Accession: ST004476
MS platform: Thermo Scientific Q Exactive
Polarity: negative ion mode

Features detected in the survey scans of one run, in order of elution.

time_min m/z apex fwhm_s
16.70 600.933 1.5e5 7
16.70 232.965 1.4e5 3
16.70 258.987 5.7e5 12
16.70 358.953 4.9e5 10
16.70 712.905 2.0e5 4
16.70 564.930 1.8e5 9
16.71 151.061 1.7e5 7
16.71 156.001 4.1e5 177
16.71 304.939 4.1e5 12
16.71 181.035 3.2e5 10
16.71 99.038 2.2e5 9
16.71 181.089 2.0e5 6
16.71 561.946 1.9e5 5
16.72 606.941 5.7e5 13
16.72 444.991 2.8e5 6
16.72 592.967 2.0e5 6
16.72 242.965 2.0e5 3
16.72 566.924 1.8e5 3
16.72 83.025 9.5e5 1
16.72 109.041 4.9e5 2
16.72 180.038 4.8e5 9
16.72 622.915 3.1e5 10
16.72 120.057 2.0e5 3
16.72 520.945 2.0e5 2
16.72 556.943 2.0e5 3
16.72 648.927 1.6e5 7
16.72 612.948 1.5e5 2
16.72 263.151 1.3e5 6
16.72 150.002 1.3e5 5
16.73 466.953 8.3e5 10
16.73 166.983 8.2e5 9
16.73 120.017 4.7e5 8
16.73 180.041 4.6e5 9
16.73 532.925 4.2e5 9
16.73 412.966 4.1e5 9
16.73 140.982 2.2e5 5
16.73 329.979 1.7e5 3
16.73 660.954 1.7e5 3
16.73 470.924 1.6e5 3
16.74 592.946 4.6e5 9
16.74 141.075 2.8e5 3
16.74 261.979 2.3e5 13
16.74 428.959 2.2e5 2
16.74 138.020 2.1e5 3
16.74 101.011 1.7e5 6
16.74 386.942 5.0e5 16
16.74 362.987 4.4e5 12
16.74 227.005 2.9e5 8
16.74 330.963 2.7e5 2
16.74 221.031 1.9e5 3
16.74 430.983 1.6e5 2
16.75 197.048 8.4e5 9
16.75 548.956 6.3e5 15
16.75 614.929 3.8e5 8
16.75 554.459 2.6e5 2
16.75 532.953 2.5e5 5
16.75 365.031 1.5e5 9
16.75 83.025 6.9e5 2
16.75 463.969 4.7e5 4
16.75 86.025 2.7e5 3
16.75 729.944 2.2e5 2
16.75 91.030 2.1e5 3
16.75 118.041 1.6e5 6
16.76 434.948 8.7e5 14
16.76 223.126 8.6e5 5
16.76 265.075 2.9e5 6
16.76 404.979 2.8e5 10
16.76 287.977 2.2e5 4
16.76 704.918 2.2e5 2
16.76 264.008 2.0e5 9
16.76 491.952 1.4e5 5
16.76 674.948 5.3e5 8
16.76 427.964 3.7e5 7
16.76 171.027 2.6e5 10
16.76 510.962 2.3e5 7
16.76 132.056 2.2e5 3
16.76 98.975 2.0e5 14
16.76 410.003 1.9e5 9
16.76 607.944 1.9e5 2
16.76 636.952 1.8e5 2
16.77 494.969 5.7e5 16
16.77 468.945 5.0e5 16
16.77 838.954 3.2e5 5
16.77 201.020 2.9e5 11
16.77 471.956 2.9e5 2
16.77 137.028 2.3e5 10
16.77 786.921 2.1e5 2
16.77 530.945 1.9e5 4
16.77 472.986 1.8e5 3
16.77 516.951 7.9e5 15
16.77 100.010 6.8e5 20
16.77 361.993 5.7e5 18
16.77 630.959 5.2e5 13
16.77 512.958 4.4e5 5
16.77 143.999 3.1e5 15
16.77 422.968 2.3e5 3
16.77 143.071 2.0e5 3
16.77 447.967 2.0e5 3
16.77 708.946 1.9e5 2
16.77 742.957 1.8e5 4
